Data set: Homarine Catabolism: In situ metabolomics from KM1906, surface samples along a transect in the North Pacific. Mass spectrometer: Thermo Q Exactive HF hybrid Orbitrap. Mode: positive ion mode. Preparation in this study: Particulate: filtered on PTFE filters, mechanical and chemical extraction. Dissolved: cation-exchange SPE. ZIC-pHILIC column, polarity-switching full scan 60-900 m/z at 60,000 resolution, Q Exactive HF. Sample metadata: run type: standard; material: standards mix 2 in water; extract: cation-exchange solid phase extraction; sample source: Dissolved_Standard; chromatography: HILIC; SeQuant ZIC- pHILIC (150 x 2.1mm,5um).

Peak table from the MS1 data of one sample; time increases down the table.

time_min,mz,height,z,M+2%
3.21,149.070,5.3e4,-,-
3.21,234.185,5.2e4,-,-
3.22,340.268,6.7e4,-,-
3.22,86.097,6.3e4,-,-
3.22,77.039,5.8e4,-,-
3.22,211.108,5.5e4,-,-
3.22,105.044,4.6e4,-,-
3.24,93.070,1.7e5,-,-
3.24,361.144,1.4e5,-,-
3.24,356.989,7.5e4,-,-
3.24,127.073,7.4e4,-,-
3.24,102.047,6.9e4,-,-
3.24,166.680,5.6e4,-,-
3.24,273.127,5.2e4,-,-
3.24,210.196,4.7e4,-,-
3.25,96.056,9.0e4,-,-
3.25,363.160,5.9e4,-,-
3.25,208.983,5.3e4,-,-
3.25,149.980,4.9e4,-,-
3.25,111.056,4.2e4,-,-
3.27,329.222,9.3e4,-,-
3.27,174.055,9.2e4,-,-
3.27,581.218,7.1e4,-,-
3.27,125.090,5.9e4,-,-
3.27,436.342,5.6e4,-,-
3.27,423.167,5.5e4,-,-
3.27,123.956,4.3e4,-,-
3.29,190.050,9.9e4,-,-
3.29,492.324,8.1e4,-,-
3.29,150.174,7.2e4,-,-
3.29,251.991,6.4e4,-,-
3.29,290.269,6.3e4,-,-
3.29,148.062,5.0e4,-,-
3.29,124.024,3.9e4,-,-
3.30,108.043,1.1e5,-,-
3.30,220.133,7.4e4,-,-
3.30,227.274,6.9e4,-,-
3.30,123.092,6.7e4,-,-
3.30,189.114,6.5e4,-,-
3.30,163.075,5.6e4,-,-
3.30,107.071,4.7e4,-,-
3.32,463.197,9.2e4,-,-
3.32,102.128,7.4e4,-,-
3.32,288.013,6.6e4,-,-
3.32,104.058,6.4e4,-,-
3.32,91.042,6.4e4,-,-
3.32,128.143,6.1e4,-,-
3.33,150.556,7.8e4,-,-
3.33,133.051,7.7e4,-,-
3.35,135.054,1.1e5,-,-
3.35,192.066,1.1e5,-,-
3.35,94.040,9.3e4,-,-
3.35,188.092,9.3e4,-,-
3.35,149.601,8.8e4,-,-
3.35,215.088,6.9e4,-,-
3.35,92.058,4.9e4,-,-
3.36,313.996,5.0e4,-,-
3.36,184.181,4.6e4,-,-
3.38,369.135,1.1e5,-,-
3.38,549.128,8.1e4,-,-
3.39,227.270,6.8e4,-,-
3.39,191.104,5.2e4,-,-
3.39,150.213,5.1e4,-,-
3.39,116.071,4.3e4,-,-
3.41,230.248,6.9e4,-,-
3.41,195.088,5.5e4,-,-
3.42,123.067,1.5e5,-,-
3.42,458.111,6.7e4,-,-
3.44,81.045,1.4e5,-,-
3.44,332.948,6.3e4,-,-
3.44,93.022,6.2e4,-,-
3.44,216.095,4.5e4,-,-
3.44,356.024,4.2e4,-,-
3.45,93.041,6.6e4,-,-
3.45,112.051,3.9e4,-,-
3.45,202.180,3.3e4,-,-
3.47,182.165,1.2e5,-,-
3.47,230.140,8.3e4,-,-
3.47,134.063,8.1e4,-,-
3.47,257.153,6.2e4,-,-
3.47,184.170,5.9e4,-,-
3.47,207.106,5.3e4,-,-
3.47,170.027,5.3e4,-,-
3.47,86.097,3.7e4,-,-
3.48,211.094,1.1e5,-,-
3.48,210.023,9.6e4,-,-
3.48,166.098,9.2e4,-,-
3.48,402.176,7.3e4,-,-
3.48,217.107,5.9e4,-,-
3.48,107.061,5.6e4,-,-
3.48,475.109,4.7e4,-,-
3.48,116.071,4.3e4,-,-
3.48,211.108,3.9e4,-,-
3.50,150.174,8.0e4,-,-
3.50,109.051,4.9e4,-,-
3.50,74.061,4.3e4,-,-
3.51,160.062,4.6e4,-,-
3.51,115.095,3.8e4,-,-
3.53,227.973,5.6e4,-,-
3.53,89.080,3.8e4,-,-
3.55,420.132,7.6e4,-,-
3.55,548.150,7.2e4,-,-
3.55,353.936,5.7e4,-,-
3.55,493.017,4.5e4,-,-
3.55,708.512,4.5e4,-,-
3.55,645.187,4.3e4,-,-
3.55,213.160,3.7e4,-,-
3.55,177.088,3.2e4,-,-
3.56,347.103,3.7e4,-,-
3.56,190.126,3.0e4,-,-
3.58,122.097,4.6e4,-,-
3.58,288.289,4.2e4,-,-
3.58,186.185,2.5e4,-,-
3.59,373.981,1.0e5,-,-
3.59,397.057,8.9e4,-,-
3.59,753.191,5.2e4,-,-
3.59,465.192,4.9e4,-,-
3.59,375.016,3.4e4,-,-
3.59,107.061,3.1e4,-,-
3.59,377.031,3.1e4,-,-
3.61,243.076,3.7e4,-,-
3.61,127.087,2.8e4,-,-
3.62,126.128,4.7e4,-,-
3.62,255.117,4.6e4,-,-
3.62,88.048,3.5e4,-,-
3.62,99.092,3.5e4,-,-
3.62,128.107,3.0e4,-,-
3.62,104.107,2.2e4,-,-
3.64,91.030,8.0e4,-,-
3.64,208.929,4.5e4,-,-
3.64,360.987,3.8e4,-,-
3.64,477.108,3.2e4,-,-
3.64,116.127,2.3e4,-,-
3.65,188.943,3.5e4,-,-
3.65,469.114,2.5e4,-,-
3.67,141.113,1.0e5,-,-
3.67,105.045,4.1e4,-,-
3.67,251.073,3.9e4,-,-
3.67,253.151,3.6e4,-,-
3.67,156.150,3.4e4,-,-
3.68,350.905,8.4e4,-,-
3.68,184.181,5.1e4,-,-
3.68,236.074,5.0e4,-,-
3.68,250.051,4.0e4,-,-
3.68,84.058,3.6e4,-,-
3.68,198.185,3.2e4,-,-
3.68,332.186,2.9e4,-,-
3.68,191.164,2.5e4,-,-
3.70,112.095,2.7e4,-,-
3.73,225.134,3.3e4,-,-
3.73,241.060,3.3e4,-,-
3.73,493.327,2.7e4,-,-
3.73,160.023,2.3e4,-,-
3.73,151.096,2.1e4,-,-
3.74,111.067,3.0e4,-,-
3.74,399.109,2.8e4,-,-
3.74,109.101,2.6e4,-,-
3.74,179.064,2.6e4,-,-
3.74,360.181,2.0e4,-,-
3.76,164.136,3.3e4,-,-
3.76,262.165,3.0e4,-,-
3.76,95.086,2.9e4,-,-
3.76,148.112,2.3e4,-,-
3.76,560.143,2.1e4,-,-
3.78,128.071,4.8e4,-,-
3.78,140.126,3.4e4,-,-
3.78,536.166,3.1e4,-,-
3.78,101.060,2.8e4,-,-
3.78,290.160,2.7e4,-,-
3.78,354.099,2.7e4,-,-
3.78,106.053,2.6e4,-,-
3.78,204.087,2.4e4,-,-
3.79,256.263,5.9e4,-,-
3.79,384.403,4.5e4,-,-
3.79,235.055,4.5e4,-,-
3.79,362.984,2.6e4,-,-
3.81,274.091,9.8e4,-,-
3.81,208.118,3.2e4,-,-
3.81,158.118,2.5e4,-,-
3.81,334.311,2.5e4,-,-
3.81,141.055,2.4e4,-,-
3.81,213.093,2.2e4,-,-
3.82,419.047,3.8e4,-,-
3.82,235.080,3.4e4,-,-
3.82,88.051,3.1e4,-,-
3.82,186.952,2.5e4,-,-
3.82,159.065,2.5e4,-,-
3.82,202.217,2.2e4,-,-
3.84,204.123,5.5e4,-,-
3.84,84.058,3.1e4,-,-
3.84,113.060,3.0e4,-,-
3.84,227.031,2.8e4,-,-
3.84,121.040,2.6e4,-,-
3.84,193.134,2.5e4,-,-
3.84,178.123,2.2e4,-,-
3.85,118.123,8.0e4,-,-
3.85,313.996,6.9e4,-,-
3.85,199.054,2.5e4,-,-
3.85,447.347,2.0e4,-,-
3.87,66.035,3.3e4,-,-
